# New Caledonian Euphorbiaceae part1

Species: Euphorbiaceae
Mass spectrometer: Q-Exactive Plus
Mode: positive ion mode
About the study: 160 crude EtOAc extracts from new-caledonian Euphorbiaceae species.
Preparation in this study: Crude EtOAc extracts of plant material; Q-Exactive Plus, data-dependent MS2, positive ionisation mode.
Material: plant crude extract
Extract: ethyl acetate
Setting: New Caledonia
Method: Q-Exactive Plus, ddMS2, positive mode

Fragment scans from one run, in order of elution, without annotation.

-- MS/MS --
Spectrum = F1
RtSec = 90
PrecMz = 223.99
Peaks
55.935  9
61.011  4
62.019  100
71.930  15
72.938  4
90.948  12
93.070  4
105.917  8
118.925  7
121.065  8
134.956  4
137.011  4
137.964  3
150.951  4
151.959  4
155.974  29
156.983  3
165.007  18
165.054  8
177.956  17
178.945  4
200.972  3

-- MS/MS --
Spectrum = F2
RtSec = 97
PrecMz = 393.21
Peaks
57.070  4
63.935  5
63.939  34
71.086  4
96.909  2
118.895  2
149.023  32
150.026  22
321.730  2
340.074  2
393.209  100

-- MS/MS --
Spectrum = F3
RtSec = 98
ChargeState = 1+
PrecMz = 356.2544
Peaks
85.065  11
96.081  8
113.060  11
114.091  100
115.095  4
131.118  10
190.123  5
207.149  3
208.133  18
227.176  12
244.202  5
247.060  3

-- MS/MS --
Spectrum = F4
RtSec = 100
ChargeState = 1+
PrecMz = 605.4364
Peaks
143.048  1
296.781  2
363.738  1
401.422  2
484.756  2
605.436  100

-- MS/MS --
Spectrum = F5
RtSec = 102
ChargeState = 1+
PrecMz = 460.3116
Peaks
50.007  3
63.947  38
63.951  17
75.948  3
89.060  100
133.086  36
205.047  4
267.141  4
321.330  3
427.814  5

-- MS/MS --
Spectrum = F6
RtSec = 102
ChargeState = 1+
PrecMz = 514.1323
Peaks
70.996  4
162.028  16
169.047  7
170.021  17
184.038  6
185.044  6
230.042  44
272.054  11
291.780  4
325.089  25
358.087  8
367.102  39
374.084  36
514.132  100

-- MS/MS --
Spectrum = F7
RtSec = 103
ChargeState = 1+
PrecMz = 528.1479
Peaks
55.043  1
87.956  1
119.019  1
170.021  5
177.052  1
184.036  2
194.184  1
227.053  1
230.043  10
321.095  7
339.105  26
340.110  1
363.107  2
374.087  6
381.116  39
382.117  4
451.300  1
481.421  1
528.148  100

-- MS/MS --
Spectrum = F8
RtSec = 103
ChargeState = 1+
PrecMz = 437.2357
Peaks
63.843  10
71.086  1
149.023  5
437.236  100

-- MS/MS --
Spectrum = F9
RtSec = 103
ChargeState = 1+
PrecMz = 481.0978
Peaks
69.034  3
153.018  100
154.022  7
175.039  4
179.033  2
181.050  3
191.034  15
193.049  3
195.028  17
197.044  15
205.051  12
209.044  6
215.033  3
219.065  12
221.044  4
223.060  8
233.044  31
235.059  5
245.044  10
247.059  4
251.055  3
263.055  19

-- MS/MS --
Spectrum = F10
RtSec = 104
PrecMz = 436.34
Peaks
67.933  10
79.978  12
80.994  11
81.045  12
149.023  100
156.919  13

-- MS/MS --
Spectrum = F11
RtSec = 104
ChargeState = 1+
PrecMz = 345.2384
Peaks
96.081  5
114.092  100
115.095  3
132.102  16
227.176  8
228.159  50
229.163  6
245.186  14
327.228  22

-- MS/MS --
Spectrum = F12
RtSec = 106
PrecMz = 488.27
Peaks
51.814  6
65.707  7
65.714  12
65.717  13
65.721  6
103.039  75
130.814  7
155.071  7
172.039  100
221.379  8
429.541  8

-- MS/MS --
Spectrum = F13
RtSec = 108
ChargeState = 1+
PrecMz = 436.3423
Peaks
71.086  13
149.023  100
256.070  12
288.807  9

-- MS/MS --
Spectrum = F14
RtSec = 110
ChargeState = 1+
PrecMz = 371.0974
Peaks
85.029  48
103.039  19
177.018  31
181.049  52
187.039  17
191.034  41
195.029  17
197.045  29
205.049  79
209.044  37
215.034  22
219.030  17
219.065  46
221.044  33
229.049  18
233.044  100
243.028  24
247.060  66
257.044  21
263.055  26
275.055  58
293.066  23

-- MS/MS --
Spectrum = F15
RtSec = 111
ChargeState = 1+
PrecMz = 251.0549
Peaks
65.079  9
73.047  3
91.058  8
119.049  3
137.060  2
145.028  3
147.044  10
149.059  4
173.023  7
175.039  20
177.055  33
178.059  3
190.027  4
191.034  33
191.180  6
205.049  100
206.053  10
218.021  2
219.029  32
220.032  2
233.044  63
234.048  7

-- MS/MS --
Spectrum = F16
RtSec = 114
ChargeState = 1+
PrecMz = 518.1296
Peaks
85.029  2
116.050  2
145.050  5
146.060  12
148.039  5
172.039  100
173.042  6
209.044  35
374.979  6

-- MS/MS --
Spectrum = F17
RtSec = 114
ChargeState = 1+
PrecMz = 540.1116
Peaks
54.891  5
136.040  6
170.020  40
184.037  11
216.003  9
230.043  43
231.027  11
272.053  40
316.079  10
327.372  6
332.075  100
351.066  7
393.077  6
540.110  89

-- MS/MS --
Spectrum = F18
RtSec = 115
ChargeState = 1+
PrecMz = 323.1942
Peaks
75.943  2
87.918  2
323.194  100

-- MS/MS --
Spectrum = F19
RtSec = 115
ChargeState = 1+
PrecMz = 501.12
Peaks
116.050  7
172.039  100
173.043  16
177.018  2
209.044  36
210.048  8

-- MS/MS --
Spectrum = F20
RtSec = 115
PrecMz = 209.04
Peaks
55.055  3
83.050  3
83.086  3
107.086  3
109.101  2
121.101  3
134.920  3
149.023  4
150.031  28
165.055  7
174.985  8
177.018  54
178.021  3
181.050  16
184.969  19
185.927  32
185.966  9
186.928  8
194.021  44
195.025  4
203.938  100
204.939  3

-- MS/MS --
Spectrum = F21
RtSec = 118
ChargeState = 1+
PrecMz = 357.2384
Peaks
64.004  19
85.065  20
96.081  10
113.060  13
113.108  2
114.091  100
115.095  2
132.102  11
190.123  7
207.149  5
208.133  19
227.175  6
228.159  25
245.186  5

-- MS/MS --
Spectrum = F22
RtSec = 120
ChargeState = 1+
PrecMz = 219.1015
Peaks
84.960  5
121.101  3
129.070  14
131.086  32
134.956  14
135.080  4
141.070  20
150.951  6
152.967  3
157.065  19
159.081  28
169.065  6
170.072  5
174.068  46
175.075  12
186.067  7
189.091  100
190.094  19
191.107  4
192.962  19
201.091  41
219.102  46

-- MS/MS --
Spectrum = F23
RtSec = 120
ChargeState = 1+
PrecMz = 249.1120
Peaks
129.070  23
131.086  39
141.070  5
143.086  11
157.065  14
159.080  79
160.084  6
161.096  28
171.081  18
187.075  55
188.925  5
189.091  31
199.077  7
203.070  5
203.938  5
204.078  37
205.085  4
216.078  14
218.094  5
226.954  5
231.102  25
249.112  100

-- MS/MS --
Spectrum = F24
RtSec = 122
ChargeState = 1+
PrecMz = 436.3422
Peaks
54.632  5
63.722  100
72.604  4
96.775  13
149.023  43
194.652  4
206.669  5
208.577  5
225.540  5
277.344  5
370.296  5

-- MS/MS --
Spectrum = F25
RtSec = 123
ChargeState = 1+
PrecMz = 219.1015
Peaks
129.070  12
131.049  3
131.085  25
141.070  15
157.065  19
158.073  7
159.080  31
160.052  3
160.084  3
161.096  3
169.065  14
170.072  7
174.067  47
175.075  11
186.067  11
188.083  3
189.091  100
190.094  11
191.107  6
201.091  39
202.094  4
219.101  43

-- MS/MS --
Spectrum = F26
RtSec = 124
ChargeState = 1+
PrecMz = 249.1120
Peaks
128.062  7
129.070  20
131.086  34
143.085  9
144.057  7
145.065  8
157.065  14
159.080  72
160.084  7
161.096  23
170.073  8
171.081  14
173.060  9
187.075  53
188.080  7
189.091  26
199.075  8
204.078  32
205.085  6
216.077  13
231.101  20
249.112  100

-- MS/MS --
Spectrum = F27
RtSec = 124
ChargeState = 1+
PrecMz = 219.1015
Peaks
129.070  17
131.085  31
132.089  6
141.070  20
142.073  5
157.065  20
158.072  9
159.080  29
160.084  8
169.064  16
170.071  7
174.067  51
174.985  4
175.073  17
186.067  13
187.073  4
189.091  100
190.094  27
191.108  6
201.091  40
202.094  12
219.101  39

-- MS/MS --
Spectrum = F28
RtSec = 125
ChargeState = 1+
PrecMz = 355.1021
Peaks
57.034  5
69.034  7
87.044  5
114.092  20
133.028  6
177.018  6
179.034  11
181.050  100
182.053  5
191.034  14
193.049  37
195.029  18
197.044  98
205.049  16
207.065  5
209.044  41
219.065  17
221.044  35
223.059  6
233.044  29
247.060  19
275.054  12

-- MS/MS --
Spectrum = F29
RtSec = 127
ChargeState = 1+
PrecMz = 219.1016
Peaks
64.971  3
129.070  13
131.086  29
132.089  3
137.060  2
141.070  17
157.065  18
158.073  6
159.080  29
161.096  3
169.065  15
170.072  5
174.068  47
175.075  12
186.067  11
188.083  3
189.091  100
190.094  10
191.107  7
201.091  42
202.094  4
219.102  46

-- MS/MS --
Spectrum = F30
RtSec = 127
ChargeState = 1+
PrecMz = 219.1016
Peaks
129.070  16
131.086  29
132.089  6
141.070  19
157.065  20
158.072  9
159.080  30
160.084  7
169.065  13
170.071  7
171.080  4
174.067  48
175.073  18
186.068  13
187.072  4
189.091  100
190.094  28
191.109  5
201.091  42
202.094  12
203.108  6
219.101  39

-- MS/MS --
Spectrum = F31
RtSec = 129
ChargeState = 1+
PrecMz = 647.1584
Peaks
71.050  3
85.029  3
169.047  3
185.042  10
243.084  3
331.100  100
332.102  9
338.040  68
339.047  31
501.101  12
647.157  28

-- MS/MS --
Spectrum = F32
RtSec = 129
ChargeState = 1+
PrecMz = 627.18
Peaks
57.034  3
63.994  6
71.050  21
72.053  3
85.029  28
86.032  4
97.029  2
129.055  4
303.046  2
317.065  83
318.069  100
319.071  24

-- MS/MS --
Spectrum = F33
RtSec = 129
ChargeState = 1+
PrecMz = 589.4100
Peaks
64.020  10
225.938  1
225.991  1
291.318  1
314.766  1
502.715  1
589.413  100

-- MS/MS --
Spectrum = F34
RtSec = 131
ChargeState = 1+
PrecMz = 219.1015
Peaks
129.070  12
131.086  25
141.070  17
157.065  18
158.073  6
159.080  27
160.052  3
160.084  3
161.096  3
163.075  3
169.065  14
170.072  4
174.067  46
175.075  11
186.068  11
188.083  3
189.091  100
190.094  9
191.106  5
201.091  38
202.095  3
219.102  41

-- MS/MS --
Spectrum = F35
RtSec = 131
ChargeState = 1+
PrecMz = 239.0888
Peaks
55.935  6
56.965  5
89.060  12
95.086  6
111.080  5
158.153  8
239.089  100

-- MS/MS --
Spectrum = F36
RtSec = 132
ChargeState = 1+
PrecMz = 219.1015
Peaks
129.070  14
131.085  27
132.089  5
137.060  3
141.070  18
142.073  4
157.065  21
158.072  9
159.080  30
160.084  6
169.064  14
170.072  7
174.067  53
175.073  18
186.067  12
187.073  3
189.091  100
190.094  25
191.108  5
201.091  41
202.094  13
219.101  35

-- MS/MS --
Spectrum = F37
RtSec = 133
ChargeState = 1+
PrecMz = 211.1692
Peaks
69.070  14
71.050  5
81.070  8
83.050  6
85.065  5
93.070  8
95.086  34
107.086  18
109.065  15
109.101  100
119.086  19
121.101  8
123.081  7
123.117  15
133.101  20
135.117  74
137.096  16
151.112  8
151.148  14
175.148  22
187.917  8
193.159  6

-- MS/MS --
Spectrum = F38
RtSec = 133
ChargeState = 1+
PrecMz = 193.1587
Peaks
58.066  7
69.070  6
81.070  7
93.070  7
95.086  20
105.070  6
107.085  16
107.960  8
109.101  28
119.086  18
121.101  9
123.081  6
133.065  7
133.101  26
135.044  26
135.117  42
137.096  16
147.117  6
149.133  7
175.148  27
188.924  8
193.159  100

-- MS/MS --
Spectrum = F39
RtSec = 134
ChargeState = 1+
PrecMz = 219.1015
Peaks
61.011  3
65.959  3
84.960  3
129.070  16
131.086  26
134.957  3
137.060  3
141.070  13
150.951  4
157.064  20
158.073  4
159.080  30
169.065  10
174.067  44
175.075  10
186.068  11
189.091  100
190.095  10
191.106  3
192.962  5
201.091  39
219.102  46

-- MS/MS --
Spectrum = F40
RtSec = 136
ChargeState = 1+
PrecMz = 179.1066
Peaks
61.011  4
91.055  4
93.070  12
95.049  3
105.070  8
107.086  33
109.101  3
119.086  5
121.065  5
133.101  58
134.104  5
134.956  10
135.117  4
150.951  10
151.112  3
152.966  4
155.975  7
156.974  3
157.011  4
161.096  27
174.985  16
179.107  100

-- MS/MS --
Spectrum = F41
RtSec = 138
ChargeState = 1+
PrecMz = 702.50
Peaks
701.493  100
702.496  93

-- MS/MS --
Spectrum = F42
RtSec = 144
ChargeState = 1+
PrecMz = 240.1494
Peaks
84.960  3
94.065  3
119.060  14
147.092  83
148.095  6
195.092  46
196.096  5
240.149  100

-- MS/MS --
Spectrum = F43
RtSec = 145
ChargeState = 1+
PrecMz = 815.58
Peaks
814.577  100
815.581  98

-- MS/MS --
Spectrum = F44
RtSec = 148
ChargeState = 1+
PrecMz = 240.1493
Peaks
63.983  11
84.960  4
94.065  4
119.061  14
147.092  83
148.095  6
195.092  48
196.095  5
240.149  100

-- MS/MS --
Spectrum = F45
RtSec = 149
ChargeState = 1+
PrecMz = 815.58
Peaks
634.366  1
670.819  1
815.580  100

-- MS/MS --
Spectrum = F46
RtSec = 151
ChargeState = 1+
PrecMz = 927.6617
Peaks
64.411  1
64.415  1
927.662  100

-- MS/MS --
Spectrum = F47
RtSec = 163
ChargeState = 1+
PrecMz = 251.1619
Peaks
63.903  25
63.907  15
73.047  11
91.058  19
107.086  2
191.179  6
204.927  3
251.162  100

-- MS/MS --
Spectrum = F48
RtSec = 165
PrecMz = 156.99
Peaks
53.940  6
72.938  3
74.938  14
78.998  12
88.953  2
92.949  5
97.008  27
106.992  60
110.071  4
113.964  3
115.964  51
125.003  100
126.955  8
133.950  4
133.975  11
144.966  4

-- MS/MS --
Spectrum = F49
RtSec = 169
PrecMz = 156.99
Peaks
53.940  5
72.938  4
74.938  17
78.997  11
92.948  6
97.008  31
106.992  68
110.072  4
113.964  3
114.966  3
115.964  64
125.003  100
126.955  8
133.950  5
133.975  15
144.966  2
151.960  3

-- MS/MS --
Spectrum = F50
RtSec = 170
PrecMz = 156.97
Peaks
53.940  5
72.938  3
74.938  17
78.997  10
92.948  5
97.008  29
106.992  62
110.071  4
113.964  3
114.966  3
115.964  59
125.003  100
126.955  8
133.950  4
133.974  13
144.966  4
151.961  2

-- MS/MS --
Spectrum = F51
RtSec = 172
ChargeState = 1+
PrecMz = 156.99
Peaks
53.940  6
63.943  3
72.938  3
74.938  17
78.997  10
92.948  6
97.008  29
106.992  65
110.071  5
113.964  3
114.966  2
115.964  58
125.002  100
126.955  9
133.950  5
133.974  14
144.965  4
151.960  3

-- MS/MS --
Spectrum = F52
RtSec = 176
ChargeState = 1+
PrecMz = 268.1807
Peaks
74.097  100
75.100  2
175.123  14
195.091  48
196.095  4
268.180  15

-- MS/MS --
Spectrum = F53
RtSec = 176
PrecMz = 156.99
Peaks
53.940  7
72.938  3
74.938  19
78.997  10
88.953  2
92.948  6
97.008  31
106.992  64
110.071  4
113.964  4
114.966  3
115.964  64
125.003  100
126.955  9
133.950  5
133.974  14
144.966  3
151.960  2

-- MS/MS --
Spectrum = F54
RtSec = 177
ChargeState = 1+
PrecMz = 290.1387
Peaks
164.071  5
206.081  6
218.081  53
230.082  3
254.118  4
272.128  100
273.131  13
290.138  32

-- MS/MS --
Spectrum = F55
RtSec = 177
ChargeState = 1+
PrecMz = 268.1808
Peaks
74.097  100
75.100  8
175.123  10
176.126  3
195.092  42
196.095  12
268.181  10

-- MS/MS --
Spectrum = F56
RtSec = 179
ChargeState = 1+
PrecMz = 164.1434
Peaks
55.935  8
72.938  12
74.953  2
84.960  2
89.940  1
90.948  9
93.070  2
100.025  2
105.070  2
105.935  4
107.086  4
113.964  42
118.943  1
123.946  2
123.955  3
131.974  12
133.953  1
135.945  3
136.953  1
140.972  2
147.116  1
164.143  100

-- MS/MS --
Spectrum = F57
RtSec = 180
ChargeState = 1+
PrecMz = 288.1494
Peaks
94.065  11
195.091  100
196.095  8
288.149  67

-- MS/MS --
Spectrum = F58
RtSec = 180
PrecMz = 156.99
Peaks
53.940  6
72.938  3
74.938  17
78.997  9
92.948  6
97.008  29
106.992  63
110.071  4
113.964  3
114.966  3
115.964  57
125.003  100
126.955  8
133.950  4
133.974  15
144.966  3
151.961  2

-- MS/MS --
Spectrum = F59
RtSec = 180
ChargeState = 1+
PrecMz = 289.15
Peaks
92.050  2
94.065  10
195.092  100
196.095  24
289.152  22

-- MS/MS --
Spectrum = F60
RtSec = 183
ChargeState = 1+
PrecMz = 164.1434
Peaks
55.935  6
72.938  11
84.960  2
90.948  7
93.070  2
105.935  2
107.085  4
113.964  44
118.943  2
119.086  2
120.102  2
121.101  1
123.945  1
123.954  1
125.961  1
131.974  12
135.945  3
136.953  1
140.972  2
147.080  1
153.956  1
164.143  100

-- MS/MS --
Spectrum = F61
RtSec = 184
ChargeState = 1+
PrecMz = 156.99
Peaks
53.940  6
72.938  4
74.938  18
78.997  11
88.953  2
92.948  6
97.008  29
106.992  63
110.072  4
113.964  3
114.967  3
115.964  62
125.003  100
126.955  8
133.950  4
133.974  14
144.966  3

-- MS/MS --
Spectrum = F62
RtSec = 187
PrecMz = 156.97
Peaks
53.940  5
72.938  4
74.938  18
78.997  10
92.948  6
97.008  28
106.992  64
110.072  4
113.964  3
114.965  3
115.964  60
125.003  100
126.955  8
133.950  4
133.975  13
144.966  3
151.960  2

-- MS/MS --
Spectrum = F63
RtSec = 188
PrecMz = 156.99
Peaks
53.940  6
72.938  4
74.938  19
78.997  10
92.948  6
97.008  30
106.992  62
110.071  4
113.964  3
114.966  3
115.964  61
125.002  100
126.955  8
133.950  5
133.974  14
144.966  3
